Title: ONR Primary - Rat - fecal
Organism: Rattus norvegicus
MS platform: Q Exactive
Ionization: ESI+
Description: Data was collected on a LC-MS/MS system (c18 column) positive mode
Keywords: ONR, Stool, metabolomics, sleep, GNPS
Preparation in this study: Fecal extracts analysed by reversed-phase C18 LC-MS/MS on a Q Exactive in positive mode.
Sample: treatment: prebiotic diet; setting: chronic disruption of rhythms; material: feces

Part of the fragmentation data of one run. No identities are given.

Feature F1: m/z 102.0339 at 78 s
56.9654|18;60.0449|3;71.9522|13;74.0603|2;84.9600|100;97.0078|11

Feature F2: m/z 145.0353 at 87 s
72.0812|4;84.9599|100;97.0078|5;102.9704|17;120.9812|5;121.9664|12;122.0194|52

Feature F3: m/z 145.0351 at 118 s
62.9295|4;84.9599|100;97.0076|4;102.9704|15;120.9810|6;121.9662|13;122.0193|60

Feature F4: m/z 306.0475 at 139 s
67.0348|6;84.0449|6;86.0967|11;105.9956|6;106.0443|6;122.0683|7;141.0322|6;291.0259|13;306.0476|100

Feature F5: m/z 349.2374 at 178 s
81.0703|8;85.0653|7;95.0858|10;131.0857|8;133.1009|9;157.1018|7;159.1171|8;295.2057|9;313.2185|14;349.2383|100

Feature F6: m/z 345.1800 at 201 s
76.8801|4;86.0967|6;178.0843|5;190.0839|25;202.0840|5;222.1521|4;281.0692|22;327.1683|100;328.1717|7;345.1777|92

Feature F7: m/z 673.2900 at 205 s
180.1019|4;271.1438|3;285.1602|5;343.1654|34;344.1733|100;345.1765|9;469.2586|5;548.2070|3;673.2902|11

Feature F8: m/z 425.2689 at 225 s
81.0703|29;95.0855|13;105.0699|14;113.0965|14;121.1016|11;155.0858|9;183.1169|9;361.2512|16;379.2634|62;425.2635|100

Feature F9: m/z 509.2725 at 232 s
126.0916|3;144.0810|36;168.1021|13;180.1021|100;181.1058|5;217.0976|11;293.1861|6;305.1852|5

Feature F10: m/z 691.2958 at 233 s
126.0915|4;180.1021|100;232.0926|3;291.1704|3;301.1551|14;305.1846|5;381.1128|3;399.1223|12;402.6809|3;470.2684|12

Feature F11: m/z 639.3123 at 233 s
212.0661|57;224.0663|80;337.1530|7;345.1555|100;346.1597|8;389.1455|51;470.2394|18;514.2298|51;515.2357|6;639.3179|13

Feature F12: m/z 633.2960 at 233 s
140.0682|5;224.0606|7;254.0705|7;302.3775|5;341.1572|5;383.1285|100;401.1400|49;508.2104|31;625.1030|6;633.3003|10

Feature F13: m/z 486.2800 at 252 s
109.1009|3;152.0707|2;180.1023|3;360.1648|5;445.2595|3;469.2965|3;486.2832|100

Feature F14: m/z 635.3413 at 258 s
148.0734|18;202.0841|44;204.0635|13;206.0793|17;327.1684|19;331.1632|100;332.1652|8

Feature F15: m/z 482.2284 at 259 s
75.0268|14;92.0167|6;95.0857|5;106.0653|12;108.0480|7;166.0863|6;180.1023|13;285.1599|18;313.1548|100;314.1568|7

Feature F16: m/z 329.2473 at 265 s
95.0858|6;181.1020|6;189.0910|9;203.1070|7;227.1070|18;237.1641|53;238.1675|7;283.1693|100;284.1732|13;329.2466|5

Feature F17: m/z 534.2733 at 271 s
344.2232|16;362.2335|51;411.2238|19;429.2299|36;447.2424|100;448.2487|6;465.2525|78;466.2550|5;493.2503|16;511.2591|62

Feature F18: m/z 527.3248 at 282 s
75.0267|20;328.2016|13;342.2183|100;343.2201|6;370.2140|7;384.2303|33;388.2209|15;402.2397|21;467.3033|5;508.1478|4

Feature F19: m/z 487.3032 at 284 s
94.1015|44;95.0857|62;107.0860|76;109.1014|85;119.0853|60;133.8808|54;186.0052|45;207.9181|51;465.2578|100;483.2665|80

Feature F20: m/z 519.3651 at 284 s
59.0815|67;66.0465|58;73.9578|57;89.1189|69;105.0703|79;123.0803|65;177.0087|67;419.0215|100;508.8064|81

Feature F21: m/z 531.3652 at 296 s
85.8661|3;95.9360|3;140.8759|3;155.9455|3;323.1815|4;379.2466|5;429.3000|4;507.8446|4;531.3723|100

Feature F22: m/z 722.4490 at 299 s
168.1024|11;180.1021|100;287.1736|6;288.1584|4;305.1866|29;398.0607|3;430.2691|29;450.7240|3;634.3618|4

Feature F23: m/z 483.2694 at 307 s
75.0266|52;90.9768|100;92.0529|13;174.0950|6;227.1803|7;319.2426|8;337.2540|11;428.2997|24;429.3016|18;437.2646|52

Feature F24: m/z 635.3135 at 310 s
180.1022|5;224.0598|18;331.1365|21;343.1417|11;349.1439|100;350.1478|8;367.1537|24;385.1448|7;456.2171|10;510.2271|13

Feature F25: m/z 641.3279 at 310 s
202.0835|2;212.0659|37;224.0661|100;225.0701|5;315.1675|15;337.1497|58;338.1534|4;349.1498|9

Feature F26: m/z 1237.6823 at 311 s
148.0735|14;202.0840|58;212.0662|18;224.0661|84;315.1678|100;327.1680|18;337.1500|63;349.1500|10;619.3480|8;641.3289|10

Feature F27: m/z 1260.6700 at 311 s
103.0728|2;212.0662|21;224.0662|100;225.0694|11;315.1682|19;316.1710|4;337.1498|56;338.1534|13;349.1496|9;641.3327|3

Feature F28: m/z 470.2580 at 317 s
80.9481|13;180.1020|9;429.2311|29;430.2340|3;447.2422|100;448.2464|10

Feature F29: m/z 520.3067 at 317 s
62.9909|1;322.1011|1;401.3321|2;501.3530|5;502.3577|2;520.3058|100

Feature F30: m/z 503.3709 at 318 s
54.9674|4;95.0858|5;211.8608|5;217.2292|5;367.1138|6;435.2477|55;436.2529|9;489.8676|6;503.3677|100

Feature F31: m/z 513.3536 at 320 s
59.9255|3;345.2383|6;365.7000|5;395.2244|7;413.2373|58;431.2465|100;432.2475|5;449.2589|38;467.2682|32;490.2887|5

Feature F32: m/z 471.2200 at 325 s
80.9482|50;413.2676|9;429.2329|6;435.2490|100;436.2532|11;447.2433|12;448.2483|5;465.2555|8;466.2586|5

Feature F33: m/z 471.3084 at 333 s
65.9479|6;80.9481|100;92.0615|6;141.0898|6;149.0974|8;429.2331|23;430.2326|9;435.2521|9;447.2407|11;471.3140|35

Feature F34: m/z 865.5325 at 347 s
80.9481|100;82.9451|8;437.2636|19;473.2411|43;474.2451|5

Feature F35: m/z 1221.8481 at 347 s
194.0555|2;316.8474|2;435.2502|11;436.2519|5;437.2644|100;438.2652|11;582.0654|2;696.9109|2;758.2676|3;829.9918|2

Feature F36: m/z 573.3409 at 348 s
146.0578|18;148.0735|24;202.0841|100;281.1631|5;283.1781|3;315.1679|55;316.1717|6;327.1682|26;573.3428|8

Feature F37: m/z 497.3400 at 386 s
318.2768|16;333.2516|2;389.3142|5;405.3073|2;433.3403|100;434.3425|10;497.3405|83

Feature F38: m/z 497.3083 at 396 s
64.9857|2;66.0553|2;158.9093|2;175.8640|2;200.0778|3;243.8410|2;345.2414|13;432.2932|3;497.3083|100

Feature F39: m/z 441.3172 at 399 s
71.0861|2;115.0367|26;149.0964|5;435.4615|2;441.3190|100

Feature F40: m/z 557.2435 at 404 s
87.1095|4;90.9767|48;113.9053|5;164.8917|6;421.2686|100;422.2730|11;423.2617|5;423.4320|5;489.2564|23

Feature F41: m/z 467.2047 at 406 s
62.9822|13;90.9767|75;152.0155|6;198.9647|43;311.0894|10;355.0807|36;421.2701|65;465.4701|6;467.2074|100

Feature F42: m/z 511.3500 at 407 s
149.0960|4;200.1827|4;332.2907|24;447.3560|100;448.3603|8;511.3534|85

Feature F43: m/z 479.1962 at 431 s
112.9467|3;136.0788|4;211.1644|3;343.2228|100;344.2267|6;382.2608|4;385.6541|4;403.2659|4;437.3033|46;438.3073|27

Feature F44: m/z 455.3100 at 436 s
86.0484|3;140.9719|3;245.7796|3;355.2613|18;420.8774|3;455.3144|100

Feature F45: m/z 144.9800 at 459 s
62.9295|19;103.9557|11;121.9663|100;144.9823|5

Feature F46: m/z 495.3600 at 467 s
126.8656|3;130.8582|3;172.9499|3;197.9702|3;349.9036|3;453.3345|55;454.3365|49;455.3429|4;495.3590|100

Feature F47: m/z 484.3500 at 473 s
64.9780|4;85.1119|2;88.0919|3;151.1655|3;253.0127|3;256.2964|3;321.2766|47;322.2826|3;424.4070|3;484.3514|100

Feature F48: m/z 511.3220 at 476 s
73.9443|6;90.9760|8;120.1091|8;132.0964|7;397.4045|7;469.3659|12;511.3217|100

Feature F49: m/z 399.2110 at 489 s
57.0704|69;195.9717|9;203.8860|8;248.3112|8;399.2119|100

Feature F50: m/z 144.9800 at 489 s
62.9295|19;103.9557|12;121.9663|100;144.9823|6

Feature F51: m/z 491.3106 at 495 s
90.9767|4;141.0730|13;181.9692|2;200.0389|3;200.7984|2;261.8979|2;341.2430|28;342.2450|3;457.6513|3;491.3106|100

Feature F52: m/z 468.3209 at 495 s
69.0700|2;172.0502|10;213.0891|3;319.2613|21;325.3341|3;408.3723|3;468.3211|100

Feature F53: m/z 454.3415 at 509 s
134.9755|1;139.8311|1;172.0497|13;182.1189|1;213.0892|1;305.2810|8;377.1997|1;386.1006|1;454.3421|100

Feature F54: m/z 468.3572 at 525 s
80.9478|2;184.8883|2;186.0655|14;242.1277|2;250.9785|2;305.2812|9;468.3574|100

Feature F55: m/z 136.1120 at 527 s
109.0759|3;136.1122|100

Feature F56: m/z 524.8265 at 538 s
184.8892|100;252.8761|58;320.8636|35;347.1212|5;388.8497|5;434.0639|6

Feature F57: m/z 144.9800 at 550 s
62.9295|19;103.9556|10;121.9663|100;144.9823|6

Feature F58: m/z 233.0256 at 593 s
87.9771|48;104.0083|100;105.0039|7;147.0149|21;150.8915|7;188.2438|7

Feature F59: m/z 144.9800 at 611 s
62.9295|18;103.9556|12;121.9662|100;144.9823|6

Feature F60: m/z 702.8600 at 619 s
55.9914|4;90.9768|59;103.0325|4;111.0610|4;131.1187|4;158.9642|55;226.9517|100;282.9496|4;362.9285|7;517.8653|5
